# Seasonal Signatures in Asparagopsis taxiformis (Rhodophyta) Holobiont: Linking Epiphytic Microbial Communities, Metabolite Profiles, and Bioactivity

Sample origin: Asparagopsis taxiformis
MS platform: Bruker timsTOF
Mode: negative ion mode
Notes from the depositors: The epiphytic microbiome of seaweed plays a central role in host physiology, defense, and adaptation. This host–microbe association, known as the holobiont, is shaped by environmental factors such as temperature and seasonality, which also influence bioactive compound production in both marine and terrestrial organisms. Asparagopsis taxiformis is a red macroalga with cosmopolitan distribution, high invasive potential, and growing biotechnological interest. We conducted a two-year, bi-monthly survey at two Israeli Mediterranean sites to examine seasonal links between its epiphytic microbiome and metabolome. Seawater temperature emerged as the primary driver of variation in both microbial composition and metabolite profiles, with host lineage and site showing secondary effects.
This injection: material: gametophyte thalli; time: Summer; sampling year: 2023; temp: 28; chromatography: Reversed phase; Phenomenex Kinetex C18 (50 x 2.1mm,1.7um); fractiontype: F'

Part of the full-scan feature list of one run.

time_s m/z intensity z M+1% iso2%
25 178.844 6.1e3 - - -
27 224.923 8.7e4 - - -
27 222.925 8.7e4 - - -
27 274.823 8.6e4 - - -
27 276.821 8.4e4 - - -
27 177.870 7.3e4 - - -
27 175.872 3.5e4 - - -
27 179.868 3.4e4 - - -
27 278.819 2.8e4 - - -
27 244.910 2.4e4 - - -
27 246.907 2.2e4 - - -
27 259.794 2.0e4 - - -
27 257.796 1.8e4 - - -
27 141.017 1.4e4 - - -
29 182.825 2.1e5 - - -
29 180.827 1.1e5 - - -
29 184.823 1.1e5 - - -
29 160.843 6.9e4 - - -
29 230.811 6.2e4 - - -
29 228.814 6.2e4 - - -
29 296.760 6.1e4 - - -
29 298.757 5.7e4 - - -
29 220.910 5.1e4 - - -
29 222.908 4.9e4 - - -
29 276.800 4.4e4 - - -
29 284.734 4.2e4 - - -
29 162.841 3.5e4 - - -
29 279.778 3.5e4 - - -
29 281.776 3.5e4 - - -
29 158.845 3.3e4 - - -
29 272.824 3.0e4 - - -
29 201.991 3.0e4 - - -
29 199.993 2.6e4 - - -
29 247.979 2.6e4 - - -
29 281.917 2.5e4 - - -
29 162.921 1.0e4 - - -
29 160.923 1.0e4 - - -
29 240.901 9.7e3 - - -
29 320.826 7.1e3 - - -
31 172.843 1.6e7 1 1 49
31 170.845 8.2e6 1 1 -
31 216.833 6.0e6 1 2 50
31 214.835 3.0e6 - - -
31 126.905 2.9e6 - - -
31 262.839 8.6e5 - - -
31 264.837 4.3e5 - - -
31 260.841 4.1e5 - - -
31 380.715 3.7e5 - - -
31 244.828 2.9e5 - - -
31 128.893 1.8e5 - - -
31 348.755 1.6e5 1 5 99
31 242.830 1.5e5 - - -
31 246.826 1.4e5 - - -
31 420.779 9.0e4 - - -
31 418.781 9.0e4 - - -
31 220.830 8.5e4 - - -
31 324.755 7.3e4 - - -
31 326.752 7.2e4 - - -
31 344.763 6.8e4 - - -
31 192.914 6.7e4 1 5 96
31 342.765 6.6e4 - - -
31 346.757 6.3e4 - - -
31 268.828 6.0e4 - - -
31 488.666 5.3e4 - - -
31 290.816 5.2e4 - - -
31 292.814 5.2e4 - - -
31 308.827 5.1e4 - - -
31 486.669 5.1e4 - - -
31 352.751 5.0e4 - - -
31 310.825 4.8e4 - - -
31 190.899 4.7e4 - - -
31 206.912 4.4e4 - - -
31 204.914 4.4e4 - - -
31 192.897 4.3e4 - - -
31 130.891 4.2e4 - - -
31 218.849 4.1e4 - - -
31 164.920 4.0e4 - - -
31 390.751 3.9e4 - - -
31 466.767 3.5e4 - - -
31 166.917 3.5e4 - - -
31 219.925 3.3e4 - - -
31 270.826 3.2e4 - - -
31 221.923 3.2e4 - - -
31 416.783 3.2e4 - - -
31 422.777 3.2e4 - - -
31 266.830 3.1e4 - - -
31 270.844 3.1e4 - - -
31 484.671 3.0e4 - - -
31 284.823 3.0e4 - - -
31 150.923 3.0e4 - - -
31 148.924 3.0e4 - - -
31 294.762 3.0e4 - - -
31 322.757 2.7e4 - - -
31 400.668 2.6e4 - - -
31 250.754 2.4e4 - - -
31 328.751 2.3e4 - - -
31 252.752 2.3e4 - - -
31 340.767 2.2e4 - - -
31 340.750 2.2e4 - - -
31 447.773 2.2e4 1 21 -
31 442.660 2.1e4 - - -
31 220.847 2.0e4 - - -
31 388.752 2.0e4 - - -
31 304.805 2.0e4 - - -
31 414.684 2.0e4 - - -
31 182.930 1.8e4 - - -
31 184.928 1.7e4 - - -
31 318.742 1.7e4 - - -
31 320.740 1.6e4 - - -
31 268.846 1.6e4 - - -
31 286.821 1.6e4 - - -
31 272.842 1.5e4 - - -
31 398.670 1.5e4 - - -
31 282.825 1.5e4 - - -
31 286.839 1.4e4 - - -
31 394.723 1.4e4 - - -
31 204.897 1.4e4 - - -
31 344.780 1.4e4 - - -
31 404.784 1.3e4 - - -
31 416.682 1.3e4 - - -
31 412.686 1.3e4 - - -
31 202.899 1.3e4 - - -
31 288.837 1.2e4 - - -
31 118.913 1.2e4 - - -
31 120.911 1.1e4 - - -
31 304.850 1.1e4 - - -
31 292.765 1.1e4 - - -
31 302.834 1.1e4 - - -
31 334.726 1.0e4 - - -
31 320.844 1.0e4 - - -
31 115.004 9.7e3 - - -
31 400.772 9.2e3 - - -
31 188.920 9.1e3 - - -
31 362.750 9.1e3 - - -
31 224.878 8.9e3 - - -
31 240.833 8.9e3 - - -
31 417.796 8.9e3 - - -
31 284.841 8.8e3 - - -
31 419.792 8.2e3 - - -
31 222.881 8.0e3 - - -
31 190.917 7.1e3 - - -
31 142.999 7.0e3 - - -
31 112.986 7.0e3 - - -
31 296.962 6.7e3 - - -
31 396.722 6.6e3 - - -
31 416.746 6.5e3 - - -
31 296.823 6.3e3 - - -
31 414.750 6.2e3 - - -
31 298.960 6.1e3 - - -
31 322.841 5.8e3 - - -
32 366.765 3.9e5 1 5 97
32 364.767 1.3e5 - - -
32 370.761 1.2e5 - - -
32 399.787 6.4e4 1 13 101
32 397.788 2.3e4 - - -
32 403.783 2.1e4 - - -
32 444.626 1.3e4 - - -
32 338.752 1.3e4 - - -
32 498.668 1.2e4 - - -
32 346.779 1.1e4 - - -
32 416.631 1.1e4 - - -
32 332.728 1.1e4 - - -
32 442.628 9.3e3 - - -
32 446.624 8.8e3 - - -
32 496.670 8.0e3 - - -
32 226.834 7.6e3 - - -
32 500.666 7.6e3 - - -
32 414.633 7.6e3 - - -
32 217.036 7.4e3 - - -
32 418.629 7.0e3 - - -
32 185.009 6.2e3 - - -
34 344.741 7.0e4 1 6 -
34 350.735 6.6e4 1 6 -
34 280.715 2.7e4 - - -
34 278.717 2.7e4 - - -
34 236.908 2.1e4 - - -
34 238.906 1.9e4 - - -
34 216.801 1.8e4 - - -
34 258.812 1.5e4 - - -
34 228.833 1.4e4 - - -
34 142.917 1.3e4 - - -
34 302.789 1.2e4 - - -
34 140.919 1.2e4 - - -
34 218.799 9.6e3 - - -
34 214.803 9.4e3 - - -
34 304.787 9.0e3 - - -
34 265.822 8.4e3 - - -
34 196.895 6.2e3 - - -
36 346.739 2.1e5 1 5 96
36 174.993 5.7e4 1 5 -
36 374.993 1.9e4 1 11 -
36 267.821 1.5e4 - - -
36 173.013 1.3e4 - - -
36 201.026 1.3e4 - - -
36 332.982 1.1e4 - - -
36 269.819 8.1e3 - - -
36 294.690 7.3e3 - - -
36 296.687 7.1e3 - - -
38 217.003 2.8e5 1 7 2
38 202.988 2.2e4 - - -
38 132.982 1.2e4 - - -
38 220.997 6.4e3 - - -
43 446.674 1.7e4 - - -
43 448.672 1.0e4 - - -
44 444.676 1.2e4 - - -
45 215.849 2.7e4 - - -
45 217.847 1.4e4 - - -
45 213.851 1.4e4 - - -
45 217.888 6.7e3 - - -
47 153.916 8.3e3 - - -
48 261.838 5.2e4 - - -
48 263.836 5.1e4 - - -
51 309.824 1.2e5 - - -
54 256.846 7.9e3 - - -
57 258.844 1.5e4 - - -
233 541.629 1.1e4 - - -
234 547.623 1.0e4 - - -
235 274.821 7.9e3 - - -
236 543.627 2.2e4 - - -
236 545.625 2.1e4 - - -
257 230.811 1.9e4 - - -
257 414.751 7.5e3 - - -
261 228.814 2.0e4 - - -
262 266.830 3.9e4 1 6 -
262 196.843 6.5e3 - - -
264 268.828 7.7e4 1 6 49
264 462.669 2.3e4 - - -
264 276.800 1.5e4 - - -
265 464.667 6.8e4 1 5 100
265 526.668 6.1e3 - - -
268 290.767 1.4e4 - - -
269 598.564 1.4e4 1 12 101
269 680.488 1.0e4 - - -
269 596.566 7.9e3 - - -
269 602.560 7.1e3 - - -
269 682.486 6.9e3 - - -
269 678.490 6.7e3 - - -
269 554.574 6.4e3 - - -
270 804.444 8.0e3 - - -
270 808.440 6.9e3 - - -
271 806.442 9.3e3 - - -
272 294.763 3.9e4 1 4 33
272 320.760 3.2e4 1 6 107
272 324.756 1.1e4 - - -
272 420.693 7.2e3 - - -
273 292.765 3.9e4 - - -
274 318.762 1.2e4 - - -
275 438.731 1.3e4 1 33 100
279 144.046 2.2e4 1 10 -
281 304.932 3.2e4 1 11 -
289 593.611 1.1e4 - - -
293 591.613 1.6e4 - - -
293 589.615 1.1e4 - - -
293 324.728 1.1e4 - - -
294 328.724 4.2e4 1 4 51
294 326.726 3.5e4 1 4 -
299 452.663 2.4e4 1 8 61
304 402.834 1.6e4 - - -
305 182.825 3.4e4 - - -
307 618.591 1.8e4 1 16 94
307 616.592 9.2e3 1 18 -
307 622.586 9.2e3 1 13 25
309 184.823 1.8e4 - - -
310 180.827 1.9e4 - - -
310 348.737 9.7e3 - - -
312 228.833 4.7e4 1 3 51
312 346.739 9.4e3 - - -
312 308.760 8.2e3 - - -
312 390.684 7.8e3 - - -
312 602.514 7.7e3 - - -
312 432.694 7.5e3 - - -
312 180.842 5.9e3 - - -
314 226.835 2.5e4 - - -
315 370.675 5.5e5 1 3 -
315 160.843 5.4e5 - - -
315 158.845 2.7e5 - - -
315 162.841 2.5e5 - - -
315 368.677 1.3e5 1 3 -
315 404.695 1.1e4 - - -
315 402.697 8.2e3 - - -
315 310.758 8.1e3 - - -
315 406.692 7.5e3 - - -
315 178.844 6.4e3 - - -
315 764.364 6.2e3 - - -
317 372.673 7.9e5 1 3 66
317 376.669 1.2e5 - - -
317 668.528 6.2e3 - - -
319 239.078 1.3e4 1 18 9
319 333.146 6.7e3 - - -
320 196.062 6.0e3 - - -
322 448.645 6.7e5 1 5 80
322 446.647 3.8e5 1 5 -
322 452.640 1.9e5 1 6 15
322 444.649 9.4e4 1 5 -
322 368.718 4.5e4 1 6 36
322 366.720 4.2e4 - - -
322 364.723 1.2e4 - - -
322 288.810 7.9e3 - - -
324 420.738 7.7e3 - - -
324 623.519 6.3e3 - - -
325 418.200 3.2e4 1 23 -
325 422.735 2.2e4 1 29 95
325 426.732 6.9e3 - - -
327 482.673 9.7e3 - - -
327 660.518 6.8e3 - - -
327 484.672 6.1e3 - - -
329 293.176 7.1e4 1 18 -
329 236.106 2.4e4 - - -
329 221.155 1.5e4 - - -
329 157.124 1.1e4 - - -
329 698.500 9.2e3 - - -
329 460.672 7.4e3 - - -
329 696.501 6.2e3 - - -
329 642.509 5.9e3 - - -
329 700.500 5.8e3 - - -
331 492.594 1.0e6 1 5 98
331 490.596 4.9e5 1 6 -
331 496.591 4.6e5 1 6 18
331 488.599 9.5e4 1 6 -
331 412.668 5.4e4 1 6 65
331 410.670 3.7e4 - - -
331 408.672 1.0e4 - - -
331 334.757 9.3e3 - - -
331 332.760 8.9e3 - - -
331 164.072 7.8e3 - - -
331 480.660 5.9e3 - - -
334 452.663 3.0e4 - - -
334 454.661 1.9e4 - - -
334 671.504 9.1e3 - - -
334 669.505 6.6e3 - - -
334 456.659 6.0e3 - - -
336 442.678 2.5e4 - - -
336 498.651 1.6e4 1 18 78
336 440.681 1.6e4 - - -
336 444.676 1.6e4 - - -
336 496.653 1.1e4 - - -
336 282.844 9.2e3 - - -
338 357.994 9.1e3 - - -
338 359.992 8.5e3 - - -
338 238.835 8.4e3 - - -
340 498.604 4.7e4 1 5 92
340 418.679 4.3e4 1 5 68
340 416.681 3.0e4 - - -
340 502.601 2.0e4 - - -
340 886.350 1.7e4 - - -
340 884.352 1.7e4 - - -
340 240.833 1.5e4 - - -
340 882.354 1.1e4 - - -
340 888.348 1.1e4 - - -
340 242.831 8.6e3 - - -
340 414.682 8.3e3 - - -
340 524.683 7.4e3 - - -
340 838.364 6.4e3 - - -
340 522.684 6.0e3 - - -
341 400.668 1.8e5 1 4 60
341 398.670 1.2e5 1 4 -
341 404.664 3.0e4 - - -
341 396.672 2.9e4 - - -
341 540.679 1.4e4 - - -
341 538.682 1.1e4 - - -
341 542.678 9.8e3 - - -
341 488.623 7.1e3 - - -
341 486.624 7.1e3 - - -
341 620.543 6.2e3 - - -
343 530.574 1.7e5 1 7 102
343 664.494 1.0e5 1 10 79
343 528.576 8.9e4 1 7 -
343 662.495 8.2e4 1 10 -
343 534.570 7.9e4 1 8 -
343 660.497 3.3e4 1 12 -
343 668.490 2.8e4 - - -
343 526.579 1.8e4 - - -
343 598.564 1.5e4 - - -
343 600.562 1.5e4 - - -
343 402.706 1.1e4 - - -
343 602.561 7.5e3 - - -
345 540.581 9.1e4 1 5 66
345 538.583 6.5e4 1 5 -
345 524.633 1.7e4 - - -
345 526.631 1.2e4 - - -
345 522.636 1.1e4 - - -
345 404.704 8.3e3 - - -
347 388.750 2.2e4 - - -
347 390.747 2.0e4 - - -
347 470.656 1.4e4 - - -
347 545.724 7.7e3 - - -
347 392.746 7.1e3 - - -
349 464.667 9.0e4 1 5 105
349 468.661 4.2e4 - - -
349 462.669 3.0e4 - - -
349 566.732 8.0e3 - - -
349 624.498 7.7e3 - - -
351 126.905 4.4e6 - - -
351 446.656 1.0e6 1 4 103
351 444.658 3.5e5 1 4 -
351 450.652 3.2e5 1 4 -
351 546.591 1.3e5 1 5 64
351 544.593 9.5e4 1 5 -
351 592.580 6.9e4 1 4 98
351 932.339 5.4e4 1 8 70
